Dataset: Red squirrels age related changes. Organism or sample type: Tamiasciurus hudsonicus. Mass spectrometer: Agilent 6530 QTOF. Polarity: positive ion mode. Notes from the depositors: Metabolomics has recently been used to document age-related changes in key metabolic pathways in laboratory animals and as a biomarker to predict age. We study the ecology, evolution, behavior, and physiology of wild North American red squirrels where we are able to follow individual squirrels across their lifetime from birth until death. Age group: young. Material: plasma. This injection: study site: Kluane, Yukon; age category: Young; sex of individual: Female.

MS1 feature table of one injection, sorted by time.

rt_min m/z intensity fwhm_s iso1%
16.06 133.558 5.9e3 6 -
16.06 610.639 4.6e3 22 84
16.06 597.654 4.0e3 6 -
16.06 272.080 3.8e3 5 -
16.06 211.134 3.6e3 5 -
16.07 588.010 1.3e4 12 84
16.07 875.486 1.0e4 20 91
16.07 209.116 7.8e3 6 -
16.07 873.002 7.2e3 15 86
16.07 582.328 7.1e3 17 81
16.07 521.273 6.7e3 5 31
16.07 611.974 5.3e3 13 80
16.07 608.969 4.1e3 11 111
16.07 245.115 3.6e3 6 -
16.07 603.348 3.5e3 12 -
16.07 282.080 3.2e3 6 -
16.07 287.236 6.8e3 5 27
16.07 596.994 4.9e3 10 -
16.07 585.005 4.2e3 10 -
16.07 607.316 4.0e3 12 73
16.07 590.995 3.2e3 21 -
16.07 461.251 3.2e3 18 -
16.08 589.313 9.7e3 19 -
16.08 590.663 7.1e3 20 -
16.09 295.189 1.1e4 8 19
16.09 608.632 4.3e3 21 -
16.10 223.133 9.5e3 9 -
16.10 447.988 4.0e3 11 38
16.10 281.172 3.7e3 6 -
16.11 277.142 1.3e4 5 16
16.11 184.989 5.9e3 49 -
16.11 307.157 3.6e3 4 -
16.12 201.148 3.4e3 7 -
16.13 597.331 4.2e3 4 -
16.13 207.137 3.4e3 7 -
16.14 275.128 3.6e3 6 -
16.14 613.334 3.2e3 6 -
16.16 237.148 1.6e4 7 14
16.16 611.994 4.6e3 6 -
16.17 197.154 5.7e3 6 -
16.17 215.164 5.1e3 6 -
16.17 606.991 6.9e3 24 -
16.17 599.683 3.1e3 16 -
16.18 623.309 3.8e3 22 -
16.18 612.330 3.6e3 9 -
16.19 602.684 1.0e4 19 82
16.19 281.174 5.8e3 6 -
16.19 621.662 4.9e3 6 58
16.19 520.234 3.7e3 4 -
16.19 626.984 3.5e3 12 72
16.20 535.252 2.0e4 5 35
16.20 584.007 1.7e4 23 90
16.20 301.217 9.3e3 5 26
16.20 477.249 8.3e3 6 35
16.20 274.185 7.8e3 5 -
16.20 897.498 6.2e3 22 99
16.20 513.271 5.7e3 5 -
16.20 459.245 5.6e3 10 -
16.20 551.220 5.6e3 6 -
16.20 605.338 5.3e3 22 -
16.20 458.998 4.7e3 18 41
16.20 611.319 3.4e3 16 -
16.20 433.258 3.3e3 5 44
16.21 463.269 1.7e4 6 29
16.21 521.272 1.4e4 5 30
16.21 319.228 9.9e3 5 29
16.21 269.227 9.1e3 5 23
16.21 603.990 6.1e3 17 -
16.21 597.007 5.2e3 10 98
16.21 895.015 5.0e3 9 89
16.21 460.244 3.9e3 17 46
16.21 445.259 3.9e3 6 -
16.21 495.258 3.8e3 6 43
16.21 623.643 3.8e3 19 84
16.21 289.217 3.7e3 5 -
16.21 625.315 3.5e3 23 -
16.22 481.276 5.9e3 6 -
16.22 626.660 4.3e3 5 -
16.22 451.200 4.8e3 7 -
16.23 235.167 4.3e3 9 -
16.28 348.275 9.9e3 5 22
16.30 621.004 1.6e4 22 -
16.30 471.498 3.1e3 19 43
16.31 250.178 1.8e4 6 19
16.31 626.671 3.6e3 6 -
16.31 471.249 3.2e3 20 51
16.32 618.666 4.4e3 15 -
16.32 611.678 3.9e3 18 101
16.32 636.342 3.2e3 4 -
16.32 619.014 1.9e4 22 85
16.32 143.961 6.9e3 76 -
16.32 215.165 5.7e3 6 -
16.32 470.003 4.2e3 20 52
16.32 919.510 3.9e3 17 86
16.33 620.670 1.9e4 22 26
16.33 598.681 1.3e4 21 93
16.33 621.337 9.5e3 23 -
16.33 617.358 6.9e3 20 92
16.33 636.340 3.7e3 20 -
16.33 183.137 3.4e3 8 -
16.33 641.327 3.4e3 16 28
16.34 470.256 3.3e3 22 -
16.36 421.274 1.0e4 5 34
16.36 403.262 4.2e3 5 -
16.37 515.297 1.1e4 5 34
16.37 641.341 3.4e3 5 -
16.38 235.166 4.3e3 6 -
16.40 777.694 1.4e4 5 18
16.42 634.023 1.1e4 21 14
16.43 635.345 1.2e4 23 91
16.43 613.356 9.2e3 21 97
16.43 628.033 6.8e3 20 -
16.43 632.035 4.4e3 21 110
16.44 384.276 1.3e4 5 24
16.44 626.354 3.5e3 10 92
16.45 633.689 1.3e4 21 26
16.45 634.356 6.7e3 23 -
16.45 481.010 4.2e3 19 -
16.45 628.701 3.8e3 15 -
16.45 482.506 3.3e3 10 -
16.52 493.261 3.2e3 19 50
16.54 211.132 4.3e3 4 -
16.54 663.701 3.2e3 9 -
16.55 646.711 3.4e3 20 -
16.56 648.361 7.7e3 24 102
16.56 628.365 6.6e3 19 -
16.56 642.706 4.8e3 21 100
16.56 376.270 4.2e3 6 -
16.57 650.021 7.7e3 22 96
16.57 277.181 1.6e4 5 20
16.57 299.165 8.3e3 5 23
16.57 171.138 3.4e3 7 -
16.61 293.176 4.6e3 5 -
16.62 168.983 3.3e3 53 -
16.62 922.010 1.1e4 1170 26
16.64 387.183 2.0e4 5 25
16.64 404.208 1.1e4 5 29
16.65 330.264 6.3e3 10 -
16.65 921.668 4.0e3 10 55
16.65 922.333 3.4e3 10 -
16.67 663.041 5.0e3 21 95
16.67 664.696 4.7e3 23 108
16.67 657.379 3.4e3 19 105
16.68 223.166 6.0e3 4 -
16.69 535.255 4.4e3 6 39
16.70 283.199 3.2e3 6 -
16.72 301.205 7.3e3 5 23
16.72 237.172 7.1e3 3 -
16.72 195.138 1.1e4 6 18
16.72 235.133 5.5e3 5 19
16.73 227.165 1.0e4 5 -
16.73 253.143 9.9e3 5 15
16.73 213.149 7.3e3 5 19
16.76 271.088 5.5e3 6 -
16.76 337.237 5.0e3 4 28
16.76 240.070 4.4e3 5 -
16.77 679.370 3.2e3 21 42
16.77 194.118 8.5e3 6 -
16.77 277.142 7.6e3 5 -
16.81 295.190 1.3e4 5 18
16.81 201.185 5.9e3 8 18
16.82 184.990 5.4e3 5 -
16.83 143.961 7.2e3 30 -
16.87 279.158 9.0e3 6 17
16.88 497.287 3.2e3 5 33
16.88 239.162 3.1e3 8 -
16.90 235.132 1.3e4 6 18
16.90 317.211 5.8e3 5 24
16.90 357.205 3.7e3 6 33
16.91 172.977 1.4e4 556 -
16.94 329.187 4.9e3 6 27
16.95 201.185 4.9e3 4 -
16.95 185.103 3.9e3 5 -
16.96 295.227 7.9e3 5 -
16.96 288.290 6.9e3 5 24
16.96 348.274 4.5e3 5 -
16.97 195.138 3.6e3 4 -
16.98 369.195 3.5e3 5 -
16.99 321.242 1.2e4 5 20
17.00 125.133 3.2e3 7 -
17.01 169.159 2.0e4 5 14
17.01 362.218 1.8e4 5 24
17.01 327.181 1.1e4 3 17
17.01 303.232 7.0e3 7 27
17.01 399.112 6.1e3 5 23
17.01 429.146 5.0e3 5 27
17.02 192.073 1.2e4 5 21
17.02 309.197 5.4e3 3 22
17.02 351.215 4.9e3 11 -
17.02 398.105 4.2e3 6 -
17.02 125.132 3.8e3 4 -
17.02 383.151 3.2e3 3 -
17.02 327.184 1.0e4 5 19
17.02 195.134 3.2e3 6 -
17.04 592.370 5.4e3 5 33
17.04 331.190 5.4e3 6 22
17.05 313.182 1.2e4 5 24
17.07 337.238 7.7e3 5 26
17.07 359.220 5.6e3 5 22
17.09 455.226 4.2e3 8 -
